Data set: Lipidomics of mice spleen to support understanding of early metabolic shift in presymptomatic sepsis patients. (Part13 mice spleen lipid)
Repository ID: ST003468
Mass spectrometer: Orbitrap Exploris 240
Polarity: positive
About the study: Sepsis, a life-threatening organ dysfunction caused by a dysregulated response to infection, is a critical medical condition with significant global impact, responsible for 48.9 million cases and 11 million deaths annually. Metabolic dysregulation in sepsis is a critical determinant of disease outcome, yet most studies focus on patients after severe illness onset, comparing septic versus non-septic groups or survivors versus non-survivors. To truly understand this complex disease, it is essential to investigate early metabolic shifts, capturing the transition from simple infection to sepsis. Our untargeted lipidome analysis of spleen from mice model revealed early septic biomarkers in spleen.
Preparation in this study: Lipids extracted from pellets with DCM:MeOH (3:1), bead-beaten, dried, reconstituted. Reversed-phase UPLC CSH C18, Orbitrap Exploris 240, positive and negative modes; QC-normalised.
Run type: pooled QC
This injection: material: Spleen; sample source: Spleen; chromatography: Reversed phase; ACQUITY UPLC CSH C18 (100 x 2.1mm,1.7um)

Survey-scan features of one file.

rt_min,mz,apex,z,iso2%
2.09,541.123,1.6e6,-,-
2.09,626.214,1.2e6,-,-
2.10,615.143,4.4e6,-,-
2.10,523.097,4.0e6,1,42
2.11,597.116,4.9e6,1,39
2.11,616.142,3.1e6,1,-
2.11,579.105,1.6e6,-,-
2.11,568.156,1.4e6,-,-
2.11,452.394,7.0e5,-,-
2.11,481.157,6.7e5,-,-
2.12,642.174,9.5e5,-,-
2.12,643.175,6.7e5,-,-
2.13,508.188,5.7e5,-,-
2.14,892.439,1.4e6,-,-
2.15,690.141,1.4e6,1,39
2.15,480.157,1.2e6,-,-
2.15,632.150,8.1e5,1,57
2.15,897.396,7.4e5,1,-
2.15,482.155,5.5e5,-,-
2.16,707.503,3.4e6,-,-
2.16,706.507,1.0e6,-,-
2.16,702.214,5.9e5,-,-
2.16,709.506,4.9e5,-,-
2.17,353.266,6.7e6,1,-
2.17,745.514,5.8e6,1,9
2.17,415.237,3.4e6,1,-
2.17,515.396,2.9e6,2,-
2.17,313.274,2.1e6,-,-
2.17,713.512,1.3e6,1,-
2.17,714.473,8.6e5,1,-
2.17,704.585,8.0e5,-,-
2.17,431.209,7.7e5,1,80
2.17,762.504,7.6e5,-,-
2.17,685.521,6.7e5,1,-
2.17,533.134,5.6e5,-,-
2.17,1038.776,5.4e5,-,-
2.19,331.284,1.6e6,1,-
2.19,373.081,1.3e6,1,-
2.19,683.544,8.4e5,-,-
2.19,669.155,8.4e5,1,51
2.19,531.134,6.3e5,-,-
2.20,447.099,7.0e6,1,28
2.20,690.533,3.1e6,-,-
2.20,685.578,3.0e6,-,-
2.20,429.089,2.6e6,1,19
2.20,708.506,1.5e6,-,-
2.20,688.580,1.5e6,1,-
2.20,515.162,8.8e5,-,-
2.20,241.074,8.1e5,-,-
2.21,533.280,8.5e5,1,-
2.21,630.172,6.9e5,1,-
2.22,597.116,4.5e6,1,-
2.23,616.142,3.1e6,1,15
2.23,408.309,1.1e6,1,-
2.23,715.609,1.0e6,-,-
2.23,713.609,5.0e5,-,-
2.23,508.085,4.6e5,-,-
2.24,431.384,3.5e6,1,-
2.24,505.087,3.2e6,1,25
2.24,228.196,3.0e6,1,-
2.24,375.095,2.8e6,1,-
2.24,431.159,1.5e6,1,26
2.24,742.637,9.0e5,1,-
2.24,642.174,9.0e5,1,-
2.24,250.178,8.1e5,-,-
2.24,211.169,6.0e5,-,-
2.24,267.000,4.9e5,-,-
2.25,459.416,2.4e6,1,-
2.25,445.400,8.8e5,1,-
2.25,490.232,7.8e5,-,-
2.26,658.205,6.0e5,-,-
2.26,659.206,4.9e5,1,-
2.27,690.141,6.8e6,1,48
2.27,718.172,2.9e6,1,52
2.27,732.187,5.3e5,1,46
2.27,508.188,4.8e5,-,-
2.28,568.155,6.8e6,1,34
2.28,489.055,5.1e5,1,37
2.30,561.053,1.4e6,1,37
2.30,582.172,1.1e6,1,-
2.30,545.079,8.8e5,1,-
2.30,521.117,7.1e5,1,-
2.31,522.204,7.4e5,1,24
2.32,224.128,8.9e5,-,-
2.32,477.146,7.3e5,1,26
2.33,445.120,4.4e6,1,25
2.33,494.173,1.5e6,1,25
2.34,874.483,8.0e5,1,46
2.34,725.278,5.3e5,1,32
2.36,463.131,4.5e6,1,27
2.36,480.157,3.9e6,1,26
2.36,424.415,1.4e6,1,-
2.36,547.083,1.2e6,1,30
2.36,466.329,9.2e5,1,-
2.36,415.037,7.4e5,1,21
2.36,687.166,6.8e5,-,-
2.37,704.192,4.5e6,1,54
2.37,732.224,9.0e5,1,48
2.37,669.156,6.6e5,-,-
2.37,688.166,5.1e5,-,-
